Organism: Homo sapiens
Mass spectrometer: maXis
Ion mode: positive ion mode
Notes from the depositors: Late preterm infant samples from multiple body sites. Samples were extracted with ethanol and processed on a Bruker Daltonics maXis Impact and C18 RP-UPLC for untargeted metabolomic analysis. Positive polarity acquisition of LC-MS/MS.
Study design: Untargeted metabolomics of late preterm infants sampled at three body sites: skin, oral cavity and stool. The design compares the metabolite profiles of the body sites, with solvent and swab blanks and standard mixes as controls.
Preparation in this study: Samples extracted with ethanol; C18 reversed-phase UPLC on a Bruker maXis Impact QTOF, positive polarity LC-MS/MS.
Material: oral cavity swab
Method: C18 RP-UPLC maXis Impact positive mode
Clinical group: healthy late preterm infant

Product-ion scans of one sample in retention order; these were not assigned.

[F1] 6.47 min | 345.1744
strong (>30%): 345.174 105.032 163.073 289.113
medium (5-30%): 233.052 215.039 164.074 106.034 290.116
weak (<5%): 158.978 285.015 95.048 149.058 197.008

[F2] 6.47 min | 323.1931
strong (>30%): 136.997
medium (5-30%): 155.008 109.003
weak (<5%): 138.001 211.070

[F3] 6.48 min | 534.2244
strong (>30%): 149.057
medium (5-30%): 150.060 105.032 193.082
weak (<5%): 113.056 351.137 347.103 531.356

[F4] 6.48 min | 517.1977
strong (>30%): 149.057
medium (5-30%): 105.031 150.060
weak (<5%): 193.083 233.074 113.059

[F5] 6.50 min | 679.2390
strong (>30%): 365.130 337.099
medium (5-30%): 366.133 338.099
weak (<5%): 367.136

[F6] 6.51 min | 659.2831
strong (>30%): 347.154 337.099
medium (5-30%): 345.173 291.092 348.157 338.105
weak (<5%): 235.030 346.176 365.128 292.093 289.114 149.056

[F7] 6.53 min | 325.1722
strong (>30%): 156.987 138.976 98.982
medium (5-30%): 110.982 136.997 213.049 215.020
weak (<5%): 116.994 105.031 197.011 157.992 174.998 178.997 155.009

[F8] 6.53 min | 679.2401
strong (>30%): 365.130 337.099
medium (5-30%): 366.131 338.103
weak (<5%): 367.135

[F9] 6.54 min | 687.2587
strong (>30%): 347.154 365.128
medium (5-30%): 477.186 357.149 417.169 327.135 447.681 337.098 117.067 447.186 95.048 387.662 306.132 297.130 291.089 366.131 348.151 448.186

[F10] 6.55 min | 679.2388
strong (>30%): 337.099 365.129
medium (5-30%): 338.102 366.133
weak (<5%): 339.106 367.135

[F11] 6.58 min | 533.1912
strong (>30%): 503.128 105.031 362.121 163.072 504.132
medium (5-30%): 521.138 215.018 363.123 399.103 164.075 197.009 106.035 505.134 359.074
weak (<5%): 178.998 522.141 400.107 341.063

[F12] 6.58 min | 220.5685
strong (>30%): 215.018 105.033 197.008 178.998
medium (5-30%): 150.981 95.048 168.991 77.038 216.021 160.989 198.012
weak (<5%): 209.021 106.036 184.001 180.003 148.984

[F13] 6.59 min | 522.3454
strong (>30%): 184.070
medium (5-30%): 105.032 163.072 185.073 348.106 475.096
weak (<5%): 503.128 493.107 86.095 124.998 487.154 339.284 362.122 149.058

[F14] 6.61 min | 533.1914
strong (>30%): 503.128 105.031 362.121 163.072
medium (5-30%): 504.131 215.018 521.138 399.104 363.124 164.076 106.035 197.008 505.133 359.074
weak (<5%): 178.998 522.141 341.065 301.105

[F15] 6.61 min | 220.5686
strong (>30%): 215.019 105.033 197.010
medium (5-30%): 178.997 150.981 168.991 95.047 160.989 77.036 106.036 116.999
weak (<5%): 216.023 198.013 148.989 217.017 164.958

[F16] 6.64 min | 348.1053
strong (>30%): 105.031 215.019 149.057 197.009
medium (5-30%): 106.034 163.072 178.997 216.025 285.057 150.062 165.124 164.076
weak (<5%): 95.048

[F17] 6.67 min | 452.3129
strong (>30%): 155.067 163.130
medium (5-30%): 145.120 157.083 89.059 317.190 173.077 217.102 255.154 111.041 105.031 156.070 295.067 101.094 149.057 107.068 261.127 311.038

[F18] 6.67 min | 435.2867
strong (>30%): 155.067
medium (5-30%): 157.083 163.129 111.042 145.120 89.058 173.076 317.191 156.069 217.103 261.126 107.067
weak (<5%): 101.094 255.154 113.057 129.052 149.057 83.049

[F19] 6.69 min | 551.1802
strong (>30%): 149.057
medium (5-30%): 105.031 150.060 193.082

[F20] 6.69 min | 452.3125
strong (>30%): 155.067 163.130 145.119
medium (5-30%): 157.084 173.078 89.058 105.031 149.058 295.068 317.189 111.041 101.094 217.104 255.156 261.129 331.145 285.058 311.042

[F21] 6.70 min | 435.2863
strong (>30%): 155.067 105.031
medium (5-30%): 163.072 89.058 111.042 163.131 157.082 145.120 173.077 317.189 149.055 217.102 156.070 107.067 215.019 106.035
weak (<5%): 101.095 164.075

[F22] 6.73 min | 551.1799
strong (>30%): 149.057
medium (5-30%): 163.072 105.031 333.088 150.060 193.081
weak (<5%): 548.376 164.078 334.091 351.140

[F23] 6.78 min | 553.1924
strong (>30%): 553.193
medium (5-30%): 333.089 431.159 149.056
weak (<5%): 432.160 163.072 106.047 105.032 334.091 388.298 233.076 164.076 433.159 335.089 361.123 370.286 334.007 243.090

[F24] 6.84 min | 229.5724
strong (>30%): 215.017 105.032 197.007 178.998
medium (5-30%): 95.047 160.988 216.021
weak (<5%): 77.039 198.010 106.035 116.999 184.000 202.009 161.990

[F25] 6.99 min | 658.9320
strong (>30%): 133.089 247.211 89.062 177.116 291.239 121.068
medium (5-30%): 144.080 451.241 166.095 407.213 165.094 147.084 221.144 495.267 124.083 188.107 248.215 102.070

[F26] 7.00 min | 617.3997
strong (>30%): 614.377 614.879 133.089 247.211 89.062
medium (5-30%): 540.019 121.067 615.380 177.116 291.239 451.242 144.080 147.084 407.214 166.095 165.095 478.001 124.084

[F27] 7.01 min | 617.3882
strong (>30%): 617.384
medium (5-30%): 614.375 614.878 133.089 540.018 247.212 615.381 89.062
weak (<5%): 121.067 177.116 291.238 478.000 144.080 558.030 165.094 147.084 407.215 166.094

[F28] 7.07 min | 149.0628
strong (>30%): 105.038 77.041
medium (5-30%): 95.052 149.061 106.040

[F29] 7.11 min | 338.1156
strong (>30%): 338.116 105.036 335.199 273.105
medium (5-30%): 215.023 133.106 255.098 197.016 107.088 163.081 97.102

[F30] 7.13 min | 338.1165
strong (>30%): 338.116 105.034 197.016
medium (5-30%): 251.089 215.027 163.075 179.007 187.115

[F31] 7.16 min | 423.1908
strong (>30%): 423.191 301.151
medium (5-30%): 420.292 302.154 421.297
weak (<5%): 371.219 353.211 105.035 163.080 180.996 243.106 152.998 303.154 89.062 163.055 421.254 324.337 293.145

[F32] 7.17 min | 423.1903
strong (>30%): 423.191 301.151
medium (5-30%): 420.293 421.297 302.154 371.221
weak (<5%): 105.037 353.210 180.994 163.080 152.999 163.059 372.225 162.984 324.338 354.215 239.156 335.199

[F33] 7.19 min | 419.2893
strong (>30%): 419.289
medium (5-30%): 163.080 105.037
weak (<5%): 301.149 293.144 371.223 164.084 353.207 171.067 333.177 106.042 142.062 89.064 187.029 180.995 372.217 141.027 233.078

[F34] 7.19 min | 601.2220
strong (>30%): 601.222
medium (5-30%): 381.105 233.085 479.181 382.108
weak (<5%): 365.146 234.087 599.376 133.090 480.184 89.063 163.081 177.118 261.117 261.229 121.068 383.112 105.036

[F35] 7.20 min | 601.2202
strong (>30%): 601.221
medium (5-30%): 381.105 233.084 479.180
weak (<5%): 382.109 480.184 133.090 599.373 234.088 365.146 89.062 149.064 261.117 163.080 105.036 177.116 383.113 421.134

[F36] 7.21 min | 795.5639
strong (>30%): 795.565
weak (<5%): 793.551 133.090 89.062 792.616 177.117

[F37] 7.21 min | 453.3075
strong (>30%): 453.307 450.297 450.799
medium (5-30%): 133.091 451.300 89.063 233.076 177.117 428.280 85.104
weak (<5%): 251.064 207.060 124.085 149.063 177.060 450.247 241.216 80.058

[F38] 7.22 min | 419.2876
strong (>30%): 419.289
medium (5-30%): 163.079 169.019
weak (<5%): 105.036 371.218 293.145 187.027 89.063 123.011 197.009 141.024 151.004 133.088 83.013 215.026 142.063 207.058 197.094

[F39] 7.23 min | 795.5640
strong (>30%): 795.564
weak (<5%): 793.550 133.089 89.063

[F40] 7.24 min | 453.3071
strong (>30%): 453.305 450.298 450.799
medium (5-30%): 89.062 133.090 451.299 277.100 177.118 251.061 251.083 428.284 149.063
weak (<5%): 207.061 205.054 233.076 428.785 85.101 196.093

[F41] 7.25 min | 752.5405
strong (>30%): 752.541
weak (<5%): 749.519

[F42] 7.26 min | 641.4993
strong (>30%): 133.089 89.062 177.116 639.423
medium (5-30%): 85.104 144.080 261.226 121.067 221.143 99.120 166.096 113.133
weak (<5%): 131.074 175.099 178.120 87.046 459.293 117.092

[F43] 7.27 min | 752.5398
strong (>30%): 751.537 752.541

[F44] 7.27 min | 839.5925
strong (>30%): 839.592
weak (<5%): 837.573 133.089 836.641 835.641 89.063 177.117

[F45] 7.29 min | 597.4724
strong (>30%): 133.089 89.062 177.117 595.399
medium (5-30%): 381.103 85.104 221.143 149.063 134.093 99.119 261.235 318.216 407.069 117.094 233.084 175.101
weak (<5%): 90.066 183.214

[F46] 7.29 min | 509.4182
strong (>30%): 507.342 133.089 89.062 177.117
medium (5-30%): 85.104 71.088 283.185 333.195 327.213 134.093 433.204 289.170 97.105 127.150
weak (<5%): 296.199 99.120 109.105 215.025

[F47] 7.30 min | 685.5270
strong (>30%): 133.089 89.063 177.116
medium (5-30%): 113.136 683.455 85.103 127.152 134.091 221.144 71.089 117.095 682.447 503.321 636.425 685.528
weak (<5%): 271.270 315.298 107.075

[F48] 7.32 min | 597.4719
strong (>30%): 133.089 89.062 177.117
medium (5-30%): 85.103 595.394 71.088 117.094 415.267 221.145 113.135 407.062 318.216
weak (<5%): 127.151 111.118 134.093 87.047 131.073 99.119

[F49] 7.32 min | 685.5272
strong (>30%): 133.090 89.062 177.117
medium (5-30%): 85.103 117.094 682.415 221.145 127.152 683.442 183.216 682.921 113.135 71.088 685.530 178.119 271.271 134.093 175.103

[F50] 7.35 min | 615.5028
strong (>30%): 133.089 177.117 89.062
medium (5-30%): 597.473 415.264 85.103 598.474 221.144 183.216 127.152 271.271 113.135 134.093 615.509 315.298 178.120 71.088 117.094

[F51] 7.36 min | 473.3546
strong (>30%): 473.357
weak (<5%): 89.062 133.089 450.293 251.088 277.105 233.078 177.116 318.216 207.057 471.345

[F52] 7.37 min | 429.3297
strong (>30%): 429.330
weak (<5%): 251.085 89.063 233.077 406.268 133.090 207.058 321.130 277.104 274.187

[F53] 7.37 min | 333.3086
strong (>30%): 149.064 105.036
medium (5-30%): 89.063 85.105 150.067 215.029 151.098 179.008 71.089 133.091

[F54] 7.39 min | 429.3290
strong (>30%): 429.330
weak (<5%): 251.088 133.090 406.272 277.103 207.059 89.063 233.077 274.187 183.085 189.049 163.032 406.769 149.062 365.159 240.116 321.133 196.087

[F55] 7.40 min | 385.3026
strong (>30%): 385.302
medium (5-30%): 277.103 251.087 207.060
weak (<5%): 362.241 233.075 321.133 163.031 205.098 181.042 362.745 293.150 365.162 139.058 183.084 271.139 240.118 227.107

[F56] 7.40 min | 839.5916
strong (>30%): 839.592
weak (<5%): 501.275 133.089 89.061 836.640 835.641 177.116

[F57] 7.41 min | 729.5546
strong (>30%): 133.089 89.062 177.117
medium (5-30%): 183.215 127.151 85.103 221.144 134.094 87.047 117.094 663.484 178.121 113.135 315.298 131.074 175.102 271.270
weak (<5%): 227.243

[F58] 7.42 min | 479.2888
strong (>30%): 219.011 137.003
medium (5-30%): 191.015 237.022 201.000 293.086 275.075 349.149 220.014 133.090 147.024
weak (<5%): 193.067 89.062 175.019 155.014 283.182 477.330 177.116

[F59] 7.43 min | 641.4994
strong (>30%): 325.207 337.113 133.089
medium (5-30%): 89.062 326.210 177.116 338.117
weak (<5%): 183.216 85.103 327.213 221.143 134.093 339.117 227.243

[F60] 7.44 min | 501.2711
strong (>30%): 501.272
medium (5-30%): 445.209 215.050 371.132 446.211 399.200 498.333 401.214 427.196 499.377
weak (<5%): 497.834 343.137 345.149 233.061 327.146 459.311 389.145 428.196

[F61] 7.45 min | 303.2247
strong (>30%): 89.026
medium (5-30%): 71.016 145.089 99.011
weak (<5%): 90.029 155.080

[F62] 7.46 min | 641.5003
strong (>30%): 325.207 337.113 133.089 89.062
medium (5-30%): 177.117 326.211 338.118 428.283 183.215 85.103
weak (<5%): 221.143 113.136 134.092 327.213 71.088 127.152 117.095 428.788

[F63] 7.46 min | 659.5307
strong (>30%): 133.089 177.117 89.062
medium (5-30%): 641.501 183.215 659.531 450.297 85.104 355.290 642.505 221.144 271.270 459.292 315.298 127.150 134.094 113.135 227.243

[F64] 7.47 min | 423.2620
strong (>30%): 180.994 152.999 162.984
medium (5-30%): 199.005 134.988
weak (<5%): 237.058 181.998

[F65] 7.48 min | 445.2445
strong (>30%): 443.346 445.245
medium (5-30%): 389.180 315.105 179.073 259.041 333.116
weak (<5%): 343.174 390.185 177.033 371.169 287.110 277.052 316.108

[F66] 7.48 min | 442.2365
strong (>30%): 389.181 315.105 179.073 259.041 333.116 180.994
medium (5-30%): 343.174 371.170 287.110 217.980 177.033 277.052 152.998 246.012 162.983 274.043 390.185 302.076

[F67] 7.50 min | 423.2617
strong (>30%): 180.994 152.999 162.983
medium (5-30%): 199.005 134.987
weak (<5%): 181.998 237.058

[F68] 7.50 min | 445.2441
strong (>30%): 443.346
medium (5-30%): 445.244 389.180 315.105 179.072 259.041
weak (<5%): 333.116

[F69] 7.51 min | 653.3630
strong (>30%): 337.113 330.108 302.075 445.243 274.043 358.139
medium (5-30%): 442.237 133.089 386.171 414.206 184.078 338.118 246.012 89.063 177.115 442.736 230.159 414.704

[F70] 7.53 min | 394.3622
strong (>30%): 89.062 133.089 195.127 71.089
medium (5-30%): 85.104 151.100 177.118 377.330 107.076 157.114 87.045 147.040 183.217 138.036 148.042

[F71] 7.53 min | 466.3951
strong (>30%): 89.062 133.090 180.994
medium (5-30%): 177.116 252.172 85.104 283.181 199.007 162.983 134.091 152.998 161.066 237.058 71.088 111.120 183.217 195.128 431.263

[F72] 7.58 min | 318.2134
strong (>30%): 318.213 149.064 150.067 251.086 105.035 277.102
medium (5-30%): 207.060 233.074 161.068 296.202 227.112 163.032 205.096 181.042 106.039 189.049 183.083 278.099

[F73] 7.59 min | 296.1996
strong (>30%): 296.200 251.087 277.103 207.059 161.070 163.031 233.076 181.045
medium (5-30%): 183.080 205.097 189.046 274.188 145.020 225.071 139.056 215.029 197.017 275.194

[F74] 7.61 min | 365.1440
strong (>30%): 365.145
medium (5-30%): 233.076
weak (<5%): 362.741 105.036 215.025 243.110 197.013
